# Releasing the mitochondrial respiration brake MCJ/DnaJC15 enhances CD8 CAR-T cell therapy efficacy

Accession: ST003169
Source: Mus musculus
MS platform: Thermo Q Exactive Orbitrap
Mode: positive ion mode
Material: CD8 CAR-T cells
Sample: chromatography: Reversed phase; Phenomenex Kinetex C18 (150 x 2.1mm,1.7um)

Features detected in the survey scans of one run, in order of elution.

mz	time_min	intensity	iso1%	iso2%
473.345	2.67	3.2e5	24	-
407.277	2.67	2.1e5	24	-
540.447	2.67	5.3e4	-	-
158.096	2.67	9.6e4	-	-
424.363	2.68	1.2e6	25	-
429.319	2.68	4.0e5	28	-
496.421	2.68	8.4e4	40	-
380.337	2.68	8.2e5	-	-
86.953	2.68	3.8e5	-	-
89.619	2.68	2.1e5	-	-
452.395	2.68	1.0e5	29	-
326.378	2.69	4.7e5	25	-
99.055	2.69	4.5e5	-	-
83.060	2.69	4.3e5	-	-
124.087	2.69	4.2e5	-	-
385.293	2.69	2.8e5	24	-
363.311	2.69	1.7e5	29	-
111.092	2.69	1.5e5	-	-
101.071	2.69	6.8e4	-	-
407.337	2.69	6.2e4	-	-
336.311	2.69	3.0e5	20	-
364.342	2.70	9.6e4	-	-
341.266	2.70	1.8e5	23	-
830.565	2.70	1.3e5	-	-
339.345	2.70	1.2e5	-	-
336.326	2.70	7.7e4	-	-
72.081	2.71	6.6e4	-	-
84.081	2.71	5.4e4	-	-
89.619	2.71	2.3e5	-	-
319.284	2.71	1.7e5	18	-
448.337	2.71	1.7e5	-	-
174.128	2.71	1.6e5	-	-
802.538	2.71	5.4e4	-	-
338.342	2.72	4.8e5	-	-
416.374	2.72	2.7e5	26	-
782.617	2.72	5.1e4	-	-
702.214	2.72	4.9e4	63	-
83.061	2.72	7.7e5	-	-
99.055	2.72	5.3e5	-	-
124.087	2.72	4.5e5	-	-
111.092	2.72	1.4e5	-	-
297.240	2.72	8.3e4	-	-
95.061	2.72	7.1e4	-	-
107.061	2.72	4.2e4	-	-
402.321	2.74	2.5e5	25	-
407.277	2.74	1.8e5	23	-
430.353	2.74	1.3e5	25	-
110.522	2.74	8.8e4	-	-
790.591	2.74	4.6e4	-	-
86.953	2.75	4.1e5	-	-
352.321	2.75	2.0e5	27	-
697.490	2.75	4.0e4	83	-
83.061	2.75	6.8e5	-	-
113.071	2.75	6.2e5	-	-
124.087	2.75	5.4e5	-	-
99.056	2.75	5.4e5	-	-
113.108	2.75	1.7e5	-	-
101.071	2.75	1.2e5	-	-
95.061	2.75	7.3e4	-	-
746.563	2.76	1.1e5	40	-
374.303	2.76	6.8e4	-	-
675.476	2.76	5.5e4	88	-
829.054	2.76	3.7e4	-	-
702.539	2.77	1.3e5	35	-
487.361	2.77	6.0e4	-	-
482.405	2.78	3.4e5	30	6
653.463	2.78	6.5e4	77	-
409.292	2.78	5.1e4	-	-
86.953	2.78	4.1e5	-	-
658.511	2.78	1.7e5	46	13
99.055	2.79	4.1e5	-	-
83.061	2.79	3.5e5	-	-
124.087	2.79	3.1e5	-	-
631.450	2.79	7.8e4	-	-
114.103	2.79	4.2e4	-	-
466.410	2.79	7.1e4	39	-
342.337	2.79	4.6e4	-	-
438.379	2.80	7.3e5	26	4
443.334	2.80	2.6e5	22	-
614.484	2.80	2.2e5	35	8
609.437	2.80	1.1e5	81	-
631.952	2.80	6.0e4	-	-
86.953	2.80	4.2e5	-	-
399.308	2.80	3.1e5	22	-
570.458	2.80	2.7e5	31	-
284.331	2.80	2.1e5	24	-
394.353	2.81	1.1e6	22	3
377.326	2.81	2.1e5	25	-
422.384	2.81	1.9e5	24	-
179.093	2.81	7.1e4	-	-
113.071	2.81	5.6e5	-	-
87.092	2.81	2.5e5	-	-
587.424	2.81	1.7e5	-	-
126.103	2.81	1.2e5	-	-
140.082	2.81	1.1e5	-	-
112.087	2.81	1.0e5	-	-
99.092	2.81	6.8e4	-	-
138.103	2.81	3.9e4	-	-
86.953	2.82	4.1e5	-	-
81.044	2.82	6.4e4	-	-
353.353	2.82	3.8e4	-	-
531.387	2.82	3.7e4	-	-
85.076	2.82	6.9e5	-	-
83.061	2.82	5.1e5	-	-
124.087	2.82	3.3e5	-	-
526.432	2.82	2.6e5	27	6
128.118	2.82	2.0e5	-	-
378.358	2.82	1.6e5	28	-
110.071	2.82	1.1e5	-	-
151.096	2.82	8.3e4	-	-
140.118	2.82	4.0e4	-	-
101.035	2.82	3.8e4	-	-
350.327	2.83	5.0e5	21	-
355.282	2.83	2.5e5	20	-
565.411	2.83	1.7e5	70	-
333.300	2.83	1.3e5	20	-
110.522	2.83	1.2e5	-	-
587.926	2.83	9.7e4	41	-
567.889	2.84	5.4e4	62	-
83.061	2.84	3.6e5	-	-
124.087	2.84	3.0e5	-	-
99.055	2.84	2.7e5	-	-
450.379	2.84	5.6e4	27	-
782.618	2.84	5.3e4	52	-
86.953	2.85	4.4e5	-	-
543.398	2.85	2.6e5	61	-
87.064	2.85	2.2e5	-	-
523.862	2.85	8.4e4	-	-
554.176	2.85	7.4e4	38	30
545.876	2.85	7.0e4	56	-
641.591	2.85	5.8e4	-	-
525.424	2.85	4.3e4	-	-
102.128	2.85	6.7e5	-	-
521.385	2.85	4.0e5	54	-
67.042	2.85	1.0e5	-	-
79.029	2.85	1.0e5	-	-
442.389	2.85	9.4e4	29	-
352.321	2.86	5.6e4	-	-
524.364	2.87	5.1e4	-	-
81.046	2.87	4.1e4	-	-
99.055	2.87	8.5e5	-	-
113.071	2.87	8.0e5	-	-
83.061	2.87	7.4e5	-	-
111.092	2.87	2.4e5	-	-
123.079	2.87	2.1e5	-	-
113.108	2.87	1.6e5	-	-
101.071	2.87	1.2e5	-	-
501.849	2.87	1.2e5	67	-
95.061	2.87	9.0e4	-	-
109.076	2.87	4.5e4	-	-
499.372	2.88	5.1e5	53	-
480.338	2.88	7.6e4	32	-
477.358	2.88	6.6e5	55	-
479.836	2.89	1.6e5	16	-
478.863	2.90	4.1e4	-	-
455.345	2.90	5.4e5	51	-
457.823	2.91	2.0e5	43	-
848.631	2.91	1.9e5	38	14
435.810	2.91	1.2e5	-	-
640.588	2.91	1.2e5	-	-
892.657	2.91	7.6e4	43	-
433.332	2.91	5.0e4	47	-
456.348	2.91	7.8e4	29	-
436.312	2.92	5.7e4	35	-
804.604	2.93	2.4e5	51	17
99.055	2.94	2.1e5	-	-
256.263	2.94	2.0e5	20	-
124.087	2.94	1.8e5	-	-
304.300	2.94	7.9e4	-	-
765.534	2.94	5.5e4	-	-
766.539	2.94	5.5e4	-	-
577.447	2.94	4.0e4	-	-
85.076	2.96	4.3e5	-	-
83.061	2.96	3.1e5	-	-
99.055	2.96	2.3e5	-	-
124.087	2.96	2.3e5	-	-
111.092	2.96	1.0e5	-	-
101.071	2.96	7.2e4	-	-
682.484	2.96	4.0e4	83	-
722.511	2.96	3.9e4	-	-
716.552	2.96	5.3e5	41	8
153.113	2.96	7.2e4	-	-
163.098	2.97	1.2e5	-	-
110.522	2.97	9.3e4	-	-
167.129	2.97	6.6e4	-	-
179.093	2.97	6.5e4	-	-
282.279	2.97	6.5e4	-	-
161.082	2.97	5.8e4	-	-
672.526	2.97	6.7e5	35	9
677.481	2.97	7.7e4	38	19
721.508	2.97	7.2e4	-	-
660.471	2.97	6.3e4	62	-
360.363	2.98	2.5e5	25	-
638.458	2.98	8.4e4	-	-
633.455	2.99	8.9e4	35	-
430.389	2.99	9.0e5	31	4
628.500	2.99	8.2e5	32	7
83.061	2.99	5.3e5	-	-
113.071	2.99	4.9e5	-	-
99.056	2.99	4.8e5	-	-
